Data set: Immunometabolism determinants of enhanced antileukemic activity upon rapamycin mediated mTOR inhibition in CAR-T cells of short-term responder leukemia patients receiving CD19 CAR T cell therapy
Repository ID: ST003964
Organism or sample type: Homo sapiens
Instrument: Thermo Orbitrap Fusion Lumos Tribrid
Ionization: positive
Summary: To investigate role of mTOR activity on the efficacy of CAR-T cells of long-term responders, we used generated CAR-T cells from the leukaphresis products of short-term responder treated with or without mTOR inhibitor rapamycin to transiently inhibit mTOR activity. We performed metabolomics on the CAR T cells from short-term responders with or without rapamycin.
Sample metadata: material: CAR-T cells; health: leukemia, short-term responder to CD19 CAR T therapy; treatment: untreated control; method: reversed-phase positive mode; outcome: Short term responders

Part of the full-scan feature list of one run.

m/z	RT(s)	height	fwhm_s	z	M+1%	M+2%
338.902	71	5.9e5	8	-	-	-
387.978	71	3.8e5	4	-	-	-
288.075	71	1.2e6	4	1	9	-
261.037	71	1.0e6	4	-	-	-
143.988	71	7.4e5	4	-	-	-
100.988	71	4.7e5	6	-	-	-
205.068	72	1.2e6	6	-	-	-
309.129	72	9.8e5	5	1	13	-
520.009	72	3.4e5	5	-	-	-
131.930	72	9.7e5	2	-	-	-
193.930	72	5.7e5	2	-	-	-
370.839	72	5.2e5	2	-	-	-
172.956	72	4.6e5	2	-	-	-
141.959	72	4.5e5	3	-	-	-
392.821	72	4.2e5	2	-	-	-
149.940	72	4.2e5	2	-	-	-
229.907	72	4.1e5	3	-	-	-
348.857	72	3.9e5	2	-	-	-
272.862	72	3.8e5	2	-	-	-
108.914	72	3.6e5	2	-	-	-
133.927	72	3.4e5	2	-	-	-
292.103	74	6.0e5	5	1	11	-
310.113	75	1.4e6	5	1	14	-
347.094	75	7.8e5	5	1	12	12
108.914	75	4.5e5	2	-	-	-
149.940	75	4.3e5	2	-	-	-
113.964	75	3.8e5	2	-	-	-
229.907	76	3.8e5	2	-	-	-
449.077	77	7.8e5	5	1	20	-
214.051	77	6.3e5	6	2	24	-
358.068	77	3.3e5	35	-	-	-
138.053	77	6.2e5	4	-	-	-
354.169	78	9.2e5	4	1	13	-
276.119	78	3.7e5	5	-	-	-
134.027	78	5.8e5	2	-	-	-
172.956	80	1.2e6	2	-	-	-
229.907	80	6.8e5	2	-	-	-
182.985	80	4.7e5	2	-	-	-
174.953	80	3.7e5	2	-	-	-
206.891	80	3.5e5	2	-	-	-
368.023	80	6.8e5	6	1	13	-
112.051	80	5.1e5	6	-	-	-
375.095	80	4.4e5	35	-	-	-
227.219	80	3.6e5	34	-	-	-
487.982	80	3.0e5	6	-	-	-
134.027	81	1.6e6	3	1	5	-
203.114	81	3.6e5	4	-	-	-
134.118	81	3.3e5	4	-	-	-
365.105	81	3.2e5	6	-	-	-
139.982	82	5.6e5	6	-	-	-
135.945	82	3.4e5	5	-	-	-
118.086	82	1.8e6	6	-	-	-
144.102	82	3.0e5	5	-	-	-
116.966	83	4.7e5	4	-	-	-
120.966	84	8.6e5	6	-	-	-
113.964	85	1.1e6	3	-	-	-
118.943	85	7.6e5	3	-	-	-
229.118	85	4.6e5	4	-	-	-
274.092	85	3.7e5	6	-	-	-
219.098	86	5.0e5	4	-	-	-
128.019	86	4.9e5	6	1	14	-
196.933	86	4.7e5	10	-	-	-
128.951	87	8.8e5	6	-	-	-
136.953	87	7.5e5	4	-	-	-
125.986	87	4.5e5	6	-	-	-
268.891	87	4.4e5	7	-	-	-
206.891	87	4.3e5	8	-	-	-
250.880	87	4.0e5	6	-	-	-
348.857	87	4.0e5	8	-	-	-
244.093	87	3.9e5	4	-	-	-
272.862	87	3.8e5	7	-	-	-
370.839	87	3.7e5	7	-	-	-
188.880	87	3.1e5	8	-	-	-
152.057	88	1.7e6	4	1	6	-
238.928	88	6.5e5	12	-	-	-
215.912	88	5.2e5	10	-	-	-
242.562	88	4.6e5	5	-	-	-
136.062	88	4.5e5	6	-	-	-
135.945	88	1.5e6	10	-	-	-
116.071	88	9.4e5	7	-	-	-
157.011	89	1.7e6	5	-	-	-
260.113	89	1.3e6	5	1	9	-
178.993	89	5.6e5	6	-	-	-
152.047	89	5.4e5	17	-	-	-
667.083	89	4.6e5	9	1	24	-
110.009	89	4.0e5	48	-	-	-
107.950	89	3.8e5	14	-	-	-
141.091	89	3.5e5	205	-	-	-
131.930	90	2.0e6	3	-	-	-
146.938	90	1.7e6	3	-	-	-
139.963	90	1.5e6	3	-	-	-
164.948	90	1.4e6	3	-	-	-
146.092	90	1.4e6	4	-	-	-
172.956	90	1.2e6	3	-	-	-
198.909	90	1.1e6	3	-	-	-
229.975	90	1.1e6	3	-	-	-
186.981	90	1.1e6	3	-	-	-
116.966	90	1.0e6	7	-	-	-
200.972	90	9.2e5	7	-	-	-
161.970	90	8.7e5	3	-	-	-
149.940	90	8.1e5	6	-	-	-
216.920	90	8.0e5	3	-	-	-
239.936	90	7.7e5	3	-	-	-
128.951	90	7.4e5	9	-	-	-
108.914	90	7.4e5	6	-	-	-
229.907	90	7.3e5	6	-	-	-
140.996	90	6.6e5	3	-	-	-
140.962	90	6.5e5	3	-	-	-
182.962	90	6.0e5	3	-	-	-
286.925	90	5.9e5	3	-	-	-
133.927	90	5.7e5	6	-	-	-
291.907	90	5.6e5	7	-	-	-
145.954	90	5.5e5	3	-	-	-
211.941	90	5.5e5	6	-	-	-
234.954	90	5.5e5	3	-	-	-
142.959	90	4.9e5	3	-	-	-
139.988	90	4.4e5	6	-	-	-
116.947	90	4.4e5	3	-	-	-
163.965	90	4.2e5	3	-	-	-
223.989	90	4.2e5	3	-	-	-
172.977	90	4.0e5	10	-	-	-
224.925	90	3.9e5	3	-	-	-
174.953	90	3.7e5	3	-	-	-
151.937	90	3.7e5	3	-	-	-
177.957	90	3.6e5	6	-	-	-
116.972	90	3.4e5	6	-	-	-
155.974	90	3.2e5	3	-	-	-
126.924	90	3.1e5	3	-	-	-
146.118	91	3.0e5	14	-	-	-
191.049	92	8.6e5	4	-	-	-
139.050	93	1.1e6	2	-	-	-
397.992	93	3.2e5	4	-	-	-
170.100	94	1.1e6	5	-	-	-
560.079	94	1.1e6	7	-	-	-
251.266	94	5.5e5	4	-	-	-
170.042	94	5.2e5	5	-	-	-
273.248	94	4.5e5	3	-	-	-
403.162	94	4.3e5	3	-	-	-
341.162	94	4.2e5	4	-	-	-
254.088	94	3.1e5	4	-	-	-
127.133	95	1.4e6	4	-	-	-
226.061	95	6.1e5	4	-	-	-
305.185	95	4.1e5	3	-	-	-
429.306	95	4.0e5	3	-	-	-
278.033	95	4.0e5	5	-	-	-
430.314	95	3.1e5	3	-	-	-
392.034	96	5.7e5	6	-	-	-
369.007	96	5.7e5	4	-	-	-
476.939	96	4.6e5	5	-	-	-
162.076	97	1.5e6	4	-	-	-
361.183	97	3.7e5	5	-	-	-
716.069	97	3.4e5	4	-	-	-
145.050	97	3.2e5	8	-	-	-
404.981	97	3.2e5	3	-	-	-
649.079	97	1.7e6	4	1	17	-
694.088	97	1.5e6	4	1	19	-
671.061	97	7.3e5	3	-	-	-
726.025	97	6.4e5	5	-	-	-
386.026	97	5.3e5	5	-	-	-
1018.122	97	3.1e5	2	-	-	-
468.029	97	3.0e5	5	-	-	-
135.945	98	1.8e6	7	-	-	-
163.940	98	1.4e6	17	-	-	-
446.987	98	1.2e6	4	1	19	-
245.230	98	1.2e6	34	-	-	-
717.115	98	1.1e6	4	1	28	-
423.960	98	8.1e5	4	1	29	-
378.962	98	7.5e5	5	-	-	-
214.508	98	5.3e5	3	-	-	-
498.959	98	4.4e5	5	-	-	-
225.061	98	4.2e5	35	-	-	-
149.615	98	4.0e5	6	-	-	-
189.073	98	3.8e5	3	-	-	-
213.016	98	3.8e5	4	-	-	-
436.959	98	3.5e5	4	-	-	-
381.000	98	3.2e5	4	-	-	-
149.603	98	3.2e5	7	-	-	-
996.140	98	3.0e5	2	-	-	-
116.966	99	1.2e6	7	-	-	-
153.127	99	1.1e6	219	-	-	-
222.012	99	1.1e6	5	2	19	-
374.526	99	1.0e6	4	2	68	-
586.169	99	1.0e6	3	-	-	-
112.050	99	8.8e5	2	-	-	-
1019.168	99	8.7e5	4	1	37	-
363.012	99	7.0e5	3	-	-	-
1042.195	99	6.6e5	4	1	47	-
428.008	99	6.6e5	4	-	-	-
137.132	99	6.5e5	71	-	-	-
499.966	99	6.4e5	7	-	-	-
223.031	99	5.8e5	4	-	-	-
749.052	99	5.8e5	4	1	23	-
214.026	99	5.2e5	4	-	-	-
367.044	99	4.4e5	3	-	-	-
1041.149	99	4.2e5	4	-	-	-
224.063	99	4.1e5	32	-	-	-
437.966	99	4.1e5	6	-	-	-
211.523	99	3.7e5	4	-	-	-
102.970	99	3.6e5	20	-	-	-
215.042	99	3.5e5	4	-	-	-
401.989	99	6.0e5	5	-	-	-
144.961	99	3.8e5	17	-	-	-
128.951	100	9.9e5	2	-	-	-
101.003	100	8.9e5	2	-	-	-
269.249	100	4.7e5	204	-	-	-
467.986	100	3.8e5	3	-	-	-
118.943	101	1.9e6	5	-	-	-
664.116	101	1.8e6	5	1	25	-
102.128	101	1.3e6	2	-	-	-
711.128	101	1.2e6	4	-	-	-
269.173	101	1.2e6	4	-	-	-
351.097	101	9.8e5	4	1	18	-
242.184	101	9.0e5	5	-	-	-
207.966	101	7.9e5	4	-	-	-
247.140	101	7.7e5	4	-	-	-
233.059	101	6.3e5	4	-	-	-
169.036	101	5.9e5	4	-	-	-
491.013	101	5.3e5	3	-	-	-
178.946	101	5.1e5	3	-	-	-
231.098	101	4.2e5	5	-	-	-
340.081	101	3.6e5	4	-	-	-
688.100	101	3.4e5	3	-	-	-
468.994	101	3.3e5	2	-	-	-
655.154	101	3.1e5	3	-	-	-
330.073	102	2.2e6	5	1	13	-
310.171	102	2.0e6	5	1	11	-
287.183	102	1.8e6	5	-	-	-
190.964	102	1.6e6	4	-	-	-
280.139	102	1.6e6	5	1	10	-
174.992	102	8.5e5	4	-	-	-
158.118	102	8.5e5	4	-	-	-
159.014	102	8.3e5	5	-	-	-
189.956	102	8.2e5	4	-	-	-
176.055	102	8.1e5	5	-	-	-
140.987	102	7.2e5	5	-	-	-
152.071	102	6.5e5	5	-	-	-
198.037	102	4.8e5	5	-	-	-
205.029	102	4.3e5	4	-	-	-
291.064	102	4.2e5	4	-	-	-
221.059	102	4.0e5	4	-	-	-
174.149	102	3.8e5	6	-	-	-
331.959	102	3.6e5	4	-	-	-
107.950	102	3.4e5	3	-	-	-
258.179	102	3.2e5	4	-	-	-
279.988	102	3.1e5	4	-	-	-
315.019	102	1.8e6	4	1	14	-
262.129	102	1.0e6	4	-	-	-
159.028	102	8.5e5	4	-	-	-
116.966	102	7.9e5	8	-	-	-
242.998	102	7.6e5	4	-	-	-
161.961	102	4.6e5	4	-	-	-
307.084	102	4.0e5	4	-	-	-
205.987	102	3.5e5	4	-	-	-
133.966	102	3.5e5	4	-	-	-
104.053	102	3.4e5	4	-	-	-
324.014	102	3.3e5	2	-	-	-
152.057	103	1.8e6	7	1	8	-
170.977	103	1.2e6	5	-	-	-
230.983	103	7.1e5	5	-	-	-
135.003	103	4.7e5	4	-	-	-
188.987	103	4.4e5	5	-	-	-
270.993	103	4.2e5	4	-	-	-
322.964	103	4.2e5	4	-	-	-
542.068	103	4.1e5	5	-	-	-
138.043	103	3.3e5	4	-	-	-
142.982	103	3.2e5	5	-	-	-
275.009	103	3.1e5	3	-	-	-
128.951	103	1.2e6	5	-	-	-
386.047	103	9.0e5	7	-	-	-
130.966	103	7.4e5	12	-	-	-
371.036	103	4.4e5	7	-	-	-
296.013	104	3.0e5	3	-	-	-
131.031	105	9.1e5	2	-	-	-
349.018	105	3.0e5	3	-	-	-
130.024	106	7.4e5	2	-	-	-
139.050	106	4.9e5	6	-	-	-
219.098	106	4.1e5	5	-	-	-
118.086	106	1.2e6	5	-	-	-
121.040	106	4.6e5	5	-	-	-
223.992	106	3.8e5	8	-	-	-
151.054	107	1.3e6	6	-	-	-
437.028	107	1.2e6	6	1	19	-
133.043	107	7.3e5	6	-	-	-
431.058	107	5.6e5	7	1	22	-
147.525	107	4.8e5	7	-	-	-
205.981	107	4.5e5	9	-	-	-
112.014	107	3.7e5	6	-	-	-
242.117	107	3.4e5	5	-	-	-
141.015	108	2.2e6	6	-	-	-
402.033	108	1.6e6	6	1	17	-
160.032	108	1.1e6	6	1	7	-
218.035	108	1.1e6	7	-	-	-
216.033	108	1.1e6	6	2	13	-
241.023	108	1.0e6	10	1	9	-
130.024	108	8.6e5	5	-	-	-
314.059	108	6.7e5	5	2	20	-
437.075	108	4.7e5	6	-	-	-
415.080	108	4.2e5	5	1	34	-
150.048	108	4.0e5	6	-	-	-
114.026	108	3.5e5	6	-	-	-
627.110	108	3.1e5	5	-	-	-
398.008	108	3.0e5	6	1	29	-
235.015	108	1.5e6	6	1	8	-
441.998	108	9.8e5	5	-	-	-
140.009	108	8.8e5	6	-	-	-
129.018	108	7.0e5	6	-	-	-
443.005	108	6.8e5	5	1	24	-
113.020	108	6.4e5	6	-	-	-
411.068	108	5.1e5	5	-	-	-
417.070	108	5.0e5	6	-	-	-
213.080	108	4.7e5	6	-	-	-
545.007	108	4.6e5	6	1	27	-
142.021	108	4.6e5	6	-	-	-
295.036	108	4.5e5	6	-	-	-
303.958	108	4.3e5	12	-	-	-
444.028	108	3.8e5	6	-	-	-
424.015	108	3.4e5	7	-	-	-
247.008	109	2.0e6	9	1	7	-
210.061	109	1.1e6	7	-	-	-
194.118	109	5.1e5	24	-	-	-
296.984	109	4.2e5	8	-	-	-
281.012	109	3.0e5	9	-	-	-
128.951	109	7.1e5	3	-	-	-
348.955	109	6.7e5	10	-	-	-
265.034	109	4.9e5	7	-	-	-
286.956	109	4.4e5	9	-	-	-
138.986	109	3.9e5	15	-	-	-
139.003	109	3.6e5	6	-	-	-
287.980	109	3.2e5	8	-	-	-
291.951	110	3.2e5	8	-	-	-
309.992	110	3.0e5	9	-	-	-
153.041	111	8.1e5	5	-	-	-
312.111	112	5.5e5	8	1	13	-
126.137	112	1.8e6	4	-	-	-
123.080	113	5.8e5	65	-	-	-
470.144	113	3.4e5	8	1	28	-
116.966	113	6.6e5	5	-	-	-
122.096	114	3.2e5	68	-	-	-
385.129	115	4.1e5	5	-	-	-
290.135	115	3.3e5	7	1	19	-
193.068	116	4.9e5	6	2	17	-
129.052	116	4.9e5	5	-	-	-
128.951	117	8.8e5	8	-	-	-
131.053	117	8.1e5	2	-	-	-
116.966	117	6.4e5	7	-	-	-
208.154	119	6.6e5	5	-	-	-
259.092	119	2.1e6	5	1	11	-
128.951	119	9.7e5	3	-	-	-
335.024	119	4.6e5	5	-	-	-
281.946	119	3.4e5	6	-	-	-
229.975	120	2.1e6	6	1	6	9
118.086	120	1.1e6	7	-	-	-
271.001	120	7.0e5	5	-	-	-
348.989	120	4.4e5	5	1	11	50
281.074	120	4.0e5	5	-	-	-
313.012	120	3.9e5	3	-	-	-
367.025	120	3.7e5	5	-	-	-
260.972	120	3.5e5	6	-	-	-
274.972	121	7.3e5	6	-	-	-
246.977	121	6.6e5	6	-	-	-
227.998	121	6.3e5	6	-	-	-
123.044	121	1.1e6	3	1	15	-
147.044	121	7.2e5	5	-	-	-
630.070	122	4.3e5	28	-	-	-
119.049	122	5.7e5	5	-	-	-
204.063	122	3.5e5	5	-	-	-
130.966	123	6.2e5	7	-	-	-
140.982	123	3.3e5	4	-	-	-
128.951	124	1.1e6	6	-	-	-
137.987	124	5.7e5	37	-	-	-
113.035	124	3.9e5	5	-	-	-
135.945	124	3.8e5	17	-	-	-
154.990	124	3.7e5	52	-	-	-
131.974	124	3.3e5	76	-	-	-
608.089	124	8.3e5	36	-	-	-
405.010	124	7.0e5	36	1	16	-
151.035	125	4.2e5	28	-	-	-
320.091	125	3.8e5	5	-	-	-
190.993	125	3.1e5	27	-	-	-
116.966	126	7.9e5	8	-	-	-
484.117	126	6.5e5	7	1	19	-
635.141	126	4.5e5	7	1	32	-
236.939	126	4.2e5	15	-	-	-
326.057	126	3.7e5	8	2	24	-
118.086	126	1.4e6	10	-	-	-
344.134	126	3.8e5	11	-	-	-
128.019	128	4.6e5	4	1	12	-
116.966	129	7.0e5	6	-	-	-
128.951	130	9.9e5	5	-	-	-
105.048	131	8.3e5	2	-	-	-
381.034	132	4.6e5	7	-	-	-
104.042	132	1.0e6	4	1	6	-
334.043	132	6.1e5	14	-	-	-
395.999	132	6.0e5	7	1	16	-
145.041	132	4.9e5	7	-	-	-
328.033	132	4.2e5	8	-	-	-
306.042	132	3.9e5	6	-	-	-
429.089	132	3.7e5	6	-	-	-
244.023	132	3.4e5	9	-	-	-
405.109	133	1.7e6	6	1	12	3
